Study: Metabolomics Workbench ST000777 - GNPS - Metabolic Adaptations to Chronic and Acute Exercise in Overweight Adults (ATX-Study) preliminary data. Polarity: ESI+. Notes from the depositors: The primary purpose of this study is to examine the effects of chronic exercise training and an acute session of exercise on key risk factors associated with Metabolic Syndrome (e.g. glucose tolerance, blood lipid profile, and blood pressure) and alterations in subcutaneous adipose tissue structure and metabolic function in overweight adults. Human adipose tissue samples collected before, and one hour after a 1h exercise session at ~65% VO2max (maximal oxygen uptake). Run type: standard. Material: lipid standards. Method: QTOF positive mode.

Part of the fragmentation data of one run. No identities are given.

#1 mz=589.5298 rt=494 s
# m/z,I
59.0623,16
529.0202,4
589.5315,100

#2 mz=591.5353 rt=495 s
# m/z,I
59.0638,32
201.0665,7
419.3467,10
490.2439,11
531.2235,40
533.3417,6
591.5352,100

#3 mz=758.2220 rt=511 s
# m/z,I
147.0663,2
207.0312,1
221.0862,2
281.0516,13
341.0192,7
355.0683,4
415.0352,5
429.0902,10
503.1104,10
758.2215,100

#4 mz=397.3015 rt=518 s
# m/z,I
173.0399,24
216.9332,13
232.9628,18
256.9633,22
258.9417,22
276.9435,88
336.9230,39
336.9716,100
337.0129,36
338.9650,22

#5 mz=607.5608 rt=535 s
# m/z,I
217.1046,9
551.3084,2
607.5604,100

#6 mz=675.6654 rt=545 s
# m/z,I
360.3524,21
640.6294,100
675.6677,15

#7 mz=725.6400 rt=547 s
# m/z,I
59.0628,9
335.1295,58
413.2614,39
665.4507,22
665.6573,11
725.6395,100

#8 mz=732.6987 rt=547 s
# m/z,I
88.1139,12
133.0846,2
177.1098,6
337.2390,5
547.3411,15
696.5609,1
696.5871,8
715.4780,1
715.5308,5
732.7000,100

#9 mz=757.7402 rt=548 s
# m/z,I
100.1129,21
337.2434,15
338.2474,10
398.2979,2
637.5307,2
696.5842,4
697.5872,36
757.7434,100

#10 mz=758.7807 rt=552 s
# m/z,I
83.0877,6
100.1125,100
101.1163,15
337.2398,11
338.2444,16
339.2455,10
698.5958,38
756.3212,8

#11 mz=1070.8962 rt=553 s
# m/z,I
413.2664,85
680.6187,100
1070.8966,67

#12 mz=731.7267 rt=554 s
# m/z,I
74.0987,56
184.0748,5
640.5978,17
731.7242,100

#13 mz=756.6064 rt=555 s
# m/z,I
337.2415,29
397.2939,3
416.3057,3
636.5304,2
696.5871,39
756.6068,100

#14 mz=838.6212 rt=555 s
# m/z,I
419.2451,14
761.5032,8
773.5385,7
778.5887,100
791.5526,5
838.6132,58

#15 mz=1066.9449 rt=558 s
# m/z,I
149.0208,18
391.2842,100
392.2930,64
640.6149,13
640.6349,8
640.6591,7
641.6239,33
641.6517,19
676.6718,21
881.4855,16

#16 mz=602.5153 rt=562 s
# m/z,I
88.1131,53
212.1217,14
272.9476,7
414.2727,5
416.2461,10
417.2493,4
482.2318,3
525.2057,14
537.2511,6
602.5156,100

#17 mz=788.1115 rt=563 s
# m/z,I
184.0757,3
397.2917,4
483.6533,16
484.6606,23
485.6641,10
611.8748,15
611.8842,9
612.8985,8
700.4871,2
788.1147,100

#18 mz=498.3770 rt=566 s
# m/z,I
88.1135,21
316.9086,5
344.9431,24
372.9719,100
385.0092,12
413.2675,18
463.1059,11
498.3813,90

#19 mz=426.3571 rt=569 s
# m/z,I
88.1138,42
100.1140,37
102.1289,11
288.9259,26
322.0066,8
336.8639,63
354.8742,51
365.9808,16
426.3614,100

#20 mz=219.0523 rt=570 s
# m/z,I
54.9874,5
71.9558,5
98.9761,100
158.9966,19
159.0129,7
159.0333,79
200.9254,9
219.0560,11

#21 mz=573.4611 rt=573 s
# m/z,I
59.0607,21
333.1372,11
415.2800,26
513.1420,5
513.2294,33
513.2651,47
573.4589,100

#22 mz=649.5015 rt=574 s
# m/z,I
88.1115,11
413.2662,5
562.3998,100

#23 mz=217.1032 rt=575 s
# m/z,I
98.9751,33
115.9620,4
157.0172,27
158.0110,13
158.0261,18
217.0998,100

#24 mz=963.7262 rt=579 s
# m/z,I
291.2321,11
347.2581,2
655.4949,12
963.7260,100

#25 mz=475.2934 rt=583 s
# m/z,I
336.9168,28
354.9335,23
363.1807,23
396.9376,49
414.9474,100
414.9828,44
415.0412,38
415.1314,28
419.2304,28
439.0183,26

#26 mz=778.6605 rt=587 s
# m/z,I
193.0157,5
221.0475,20
461.2924,7
473.3285,30
725.6099,10
743.6210,100
761.6317,11
778.6567,96

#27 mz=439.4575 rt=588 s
# m/z,I
88.1143,11
102.1266,35
421.2392,100
439.4568,58

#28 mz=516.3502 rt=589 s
# m/z,I
121.0639,1
233.1910,2
321.2420,2
359.2080,11
438.2142,4
456.0713,1
456.2244,6
456.2371,3
471.3228,12
516.3531,100

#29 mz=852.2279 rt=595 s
# m/z,I
546.7599,2
547.7644,22
548.7706,23
549.7762,9
611.8806,19
612.8866,10
613.8831,3
764.6353,3
816.6620,4
852.2265,100

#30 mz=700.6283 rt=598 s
# m/z,I
143.0158,16
413.3087,25
580.5380,68
602.5179,95
683.6011,100
700.6240,58

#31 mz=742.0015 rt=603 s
# m/z,I
496.4351,2
524.4655,1
577.8497,25
659.9263,10
742.0073,100

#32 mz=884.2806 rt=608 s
# m/z,I
579.8224,22
580.8329,19
581.8289,9
610.8794,1
611.8798,12
612.8824,9
612.9223,1
613.8990,4
614.8805,1
884.2810,100

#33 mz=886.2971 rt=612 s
# m/z,I
580.8290,6
581.8348,64
582.8386,6
612.8861,3
613.8922,34
614.8958,3
886.2956,100

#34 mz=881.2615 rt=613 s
# m/z,I
576.8030,13
577.8124,16
578.8094,10
579.8219,7
580.8342,5
608.8593,8
609.8698,8
610.8757,5
611.8644,2
881.2606,100

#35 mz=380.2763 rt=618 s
# m/z,I
88.1136,27
98.9749,4
102.1262,96
259.9386,100
279.0967,96

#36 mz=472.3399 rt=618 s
# m/z,I
73.0302,4
102.1295,9
121.0676,13
165.0842,5
315.1798,100
414.2708,10
427.3152,40

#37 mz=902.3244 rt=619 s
# m/z,I
596.8581,5
597.8611,63
598.8640,5
612.8863,3
613.8909,32
614.8979,3
902.3214,100

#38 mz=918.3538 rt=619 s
# m/z,I
612.8848,10
613.8911,100
614.8958,9
918.3499,96

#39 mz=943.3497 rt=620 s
# m/z,I
59.0643,1
613.8858,7
613.9086,1
943.3571,100

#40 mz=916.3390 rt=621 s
# m/z,I
610.8730,5
611.8796,57
612.8862,50
613.8923,19
916.3410,100

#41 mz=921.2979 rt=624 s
# m/z,I
612.8860,1
613.8912,3
614.8955,9
615.8981,15
616.9007,11
632.8528,1
633.8577,1
921.3004,100

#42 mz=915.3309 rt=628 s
# m/z,I
609.8671,4
610.8719,42
611.8797,44
612.8848,26
613.8891,11
915.3347,100

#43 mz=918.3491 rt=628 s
# m/z,I
612.8851,12
613.8924,97
614.8953,11
918.3521,100

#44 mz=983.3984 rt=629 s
# m/z,I
88.1137,11
923.3090,38
925.2858,23
983.4109,100

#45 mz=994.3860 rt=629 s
# m/z,I
100.1170,30
281.0474,100

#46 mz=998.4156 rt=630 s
# m/z,I
100.1121,5
102.1389,1
281.0522,1
612.8875,1
998.4162,100

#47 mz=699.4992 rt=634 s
# m/z,I
429.2435,1
447.2431,2
579.5327,20
601.5170,26
639.2935,1
699.4938,100

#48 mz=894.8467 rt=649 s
# m/z,I
324.1006,1
325.0955,1
575.3820,1
576.3878,1
577.3786,3
817.6360,1
829.6620,12
859.7089,12
877.7288,1
894.8474,100

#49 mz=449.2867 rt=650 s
# m/z,I
59.0644,9
88.1141,1
102.1275,5
294.9112,5
337.1614,5
344.9707,3
371.9802,6
389.2217,6
449.2874,100

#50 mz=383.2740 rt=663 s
# m/z,I
88.1144,43
98.9711,34
236.9316,45
262.9153,24
301.2077,34
322.9174,26
322.9882,100
323.0139,26
323.2181,52
338.9990,36

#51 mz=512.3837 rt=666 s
# m/z,I
88.1108,16
89.0625,11
102.1293,17
133.0843,23
287.9792,9
327.2019,100
495.3900,40
495.4233,23

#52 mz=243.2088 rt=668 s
# m/z,I
122.9421,33
135.1110,16
142.0893,8
164.9876,27
164.9974,13
182.9999,8
243.2117,100

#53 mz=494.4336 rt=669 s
# m/z,I
88.1143,11
102.1277,100
103.1319,39
104.1363,13
181.0428,5

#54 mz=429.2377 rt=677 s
# m/z,I
80.9459,2
88.1099,2
102.1279,7
107.9644,3
299.1526,6
343.9704,8
368.9055,15
368.9800,11
384.8862,2
429.2397,100

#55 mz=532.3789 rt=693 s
# m/z,I
143.0169,6
277.2128,5
329.2142,24
403.2316,5
515.3541,18
515.4136,94
532.3840,100

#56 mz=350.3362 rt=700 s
# m/z,I
88.1131,9
98.9862,5
100.1104,3
287.8936,4
296.9048,3
297.9255,6
314.9446,3
332.9555,5
333.0025,13
350.3411,100

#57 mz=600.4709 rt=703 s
# m/z,I
89.0618,1
133.0878,1
177.1102,1
383.3183,4
415.2539,16
540.1980,1
600.4678,100

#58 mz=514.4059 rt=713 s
# m/z,I
88.1127,23
371.1560,3
413.2632,9
514.4078,100

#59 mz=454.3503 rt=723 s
# m/z,I
88.1130,5
102.1275,5
237.0124,10
263.0158,14
413.2657,100
454.3566,25

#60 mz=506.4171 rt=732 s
# m/z,I
88.1119,35
116.1431,100
506.4156,100

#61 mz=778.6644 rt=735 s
# m/z,I
102.1273,4
116.1439,11
221.0474,20
237.0441,4
461.2946,6
473.3267,31
725.6177,8
743.6189,100
761.6326,16

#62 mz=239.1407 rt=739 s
# m/z,I
80.9492,28
102.1280,8
105.0346,16
127.0513,35
163.0744,100
180.9779,11

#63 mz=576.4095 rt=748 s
# m/z,I
102.1266,2
133.0884,3
559.3856,21
576.4128,100

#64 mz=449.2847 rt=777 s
# m/z,I
59.0632,17
268.9351,1
388.9280,2
449.2877,100

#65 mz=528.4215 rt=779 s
# m/z,I
88.1145,16
102.1292,14
315.1816,25
363.9752,10
431.0164,8
468.1140,8
468.1387,17
468.2109,8
511.3461,6
528.4274,100

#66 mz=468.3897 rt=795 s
# m/z,I
88.1179,7
133.0887,3
283.1765,27
451.3670,16
468.3869,100

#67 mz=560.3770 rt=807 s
# m/z,I
231.9784,7
233.1859,1
292.0067,5
403.2278,4
560.3765,100

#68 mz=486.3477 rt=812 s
# m/z,I
88.1137,13
486.3506,100

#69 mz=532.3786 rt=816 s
# m/z,I
143.0150,9
329.2149,17
403.2298,9
515.3497,5
515.3638,12
515.4121,96
532.3857,100

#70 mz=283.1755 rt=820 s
# m/z,I
101.9520,12
102.9686,100
114.9610,75
162.0085,12
162.9899,43
163.0245,68
171.0281,14
223.0514,34
223.0806,20
283.1744,15

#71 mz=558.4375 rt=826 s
# m/z,I
88.1133,5
413.2669,17
558.4308,100

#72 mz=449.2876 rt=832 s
# m/z,I
59.0633,19
449.2885,100

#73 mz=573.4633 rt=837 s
# m/z,I
59.0624,10
513.2390,16
573.4600,100

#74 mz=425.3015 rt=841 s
# m/z,I
102.1280,4
244.9202,14
304.9452,31
304.9637,8
340.1604,24
364.9662,34
364.9958,59
365.1030,84
425.3049,100

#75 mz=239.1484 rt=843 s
# m/z,I
80.9482,24
102.1317,16
105.0314,40
127.0513,20
160.9937,13
163.0755,63
177.1177,28
178.9765,14
180.9768,100
197.0896,25

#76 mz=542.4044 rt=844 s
# m/z,I
88.1126,18
225.0037,19
235.0273,10
477.2848,8
482.2071,6
482.3062,6
489.3167,8
507.3363,33
525.3459,20
542.4016,100

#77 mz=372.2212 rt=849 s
# m/z,I
88.1144,7
89.0612,3
133.0872,9
209.9238,3
267.9766,5
327.2053,42
355.1105,56
355.1940,51
355.2140,3
372.2226,100

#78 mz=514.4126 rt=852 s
# m/z,I
88.1128,24
116.1514,3
133.9868,2
409.9589,4
413.2700,21
429.1263,5
497.2930,4
514.4130,100

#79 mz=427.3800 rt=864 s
# m/z,I
88.1132,17
89.1170,11
185.1194,57
262.9783,19
315.1879,11
315.2556,11
323.0239,11
344.9822,100

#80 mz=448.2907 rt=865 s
# m/z,I
283.9645,62
327.9421,53
328.0009,93
344.0067,54
366.0992,70
378.9212,100
387.9661,58
387.9911,58
388.0192,65
388.1046,72

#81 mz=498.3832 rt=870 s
# m/z,I
88.1140,24
372.9716,60
413.2644,63
498.3814,100

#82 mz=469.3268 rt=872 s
# m/z,I
348.9829,13
409.0162,22
469.3268,100

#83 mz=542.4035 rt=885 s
# m/z,I
88.1119,7
225.0050,9
235.0310,2
507.3368,18
542.4019,100

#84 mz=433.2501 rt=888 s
# m/z,I
186.9974,3
205.0119,4
263.0510,12
268.9717,2
269.0023,5
345.0574,11
350.9876,3
372.9576,11
372.9708,4
433.2548,100

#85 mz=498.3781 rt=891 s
# m/z,I
88.1129,20
372.9750,61
413.2674,73
498.3855,100

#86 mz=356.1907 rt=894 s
# m/z,I
165.0901,10
227.1274,100
235.8902,12
242.9216,13
260.9352,13
283.1729,35
295.9626,21
311.1708,14
339.2553,21
356.1906,64

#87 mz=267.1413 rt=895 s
# m/z,I
104.9943,23
105.0280,46
123.9396,25
167.1595,43
184.1775,34
206.9384,100
207.0456,24
239.1537,34
249.9852,26
267.1412,64

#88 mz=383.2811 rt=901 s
# m/z,I
180.9767,7
218.9509,8
236.9384,6
240.9193,6
256.9995,4
271.1514,9
322.9910,100
323.2277,9
339.0051,31
383.2799,23

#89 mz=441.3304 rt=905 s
# m/z,I
88.1120,22
170.9925,30
201.0069,27
243.0201,54
258.9693,25
260.9583,25
261.0238,100
276.9487,19
321.0444,21
380.9425,38

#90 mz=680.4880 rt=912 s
# m/z,I
495.2652,20
551.3298,21
607.3858,29
663.4530,100
680.4814,26

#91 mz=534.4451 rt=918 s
# m/z,I
88.1144,44
369.0116,19
397.0476,53
439.1208,7
439.1320,42
517.2366,45
517.3602,23
517.3926,38
517.4170,95
534.4514,100

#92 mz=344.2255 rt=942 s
# m/z,I
98.9842,53
174.9918,36
215.0286,5
250.9987,35
327.0085,97
327.0775,100
327.1996,21
344.2288,17

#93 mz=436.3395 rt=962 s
# m/z,I
88.1111,4
169.9062,3
213.9359,11
263.0563,25
271.9721,29
315.9693,10
348.0314,15
391.2859,58
436.3387,100

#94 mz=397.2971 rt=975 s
# m/z,I
232.9708,28
258.9371,20
276.9466,43
285.1577,17
336.9683,100
337.0120,17
337.0514,32
337.1576,27
338.9717,27
397.2935,60

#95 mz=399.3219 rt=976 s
# m/z,I
180.9760,4
214.9556,5
256.9641,43
279.0555,4
299.1619,5
338.9676,100
399.3228,13

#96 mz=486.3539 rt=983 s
# m/z,I
88.1136,20
217.9635,4
260.0101,4
425.9713,7
486.3478,100

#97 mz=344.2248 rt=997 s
# m/z,I
98.9845,49
174.9916,41
215.0227,9
251.0001,36
327.0086,100
327.0781,91
327.2051,16
344.2228,12

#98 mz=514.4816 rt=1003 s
# m/z,I
59.0669,7
88.1136,86
222.9191,8
227.1968,13
413.2458,11
413.2679,100
454.0881,8
454.2054,34
454.2595,8
514.4868,71

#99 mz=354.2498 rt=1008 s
# m/z,I
88.1138,100
107.9673,34
233.9281,21
293.9948,24
319.2241,41

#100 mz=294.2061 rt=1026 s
# m/z,I
113.9508,100
130.9770,17
131.9611,64
144.9805,15
161.0961,40
174.0071,78
203.1044,20
221.1187,23
234.0583,52
277.1750,26
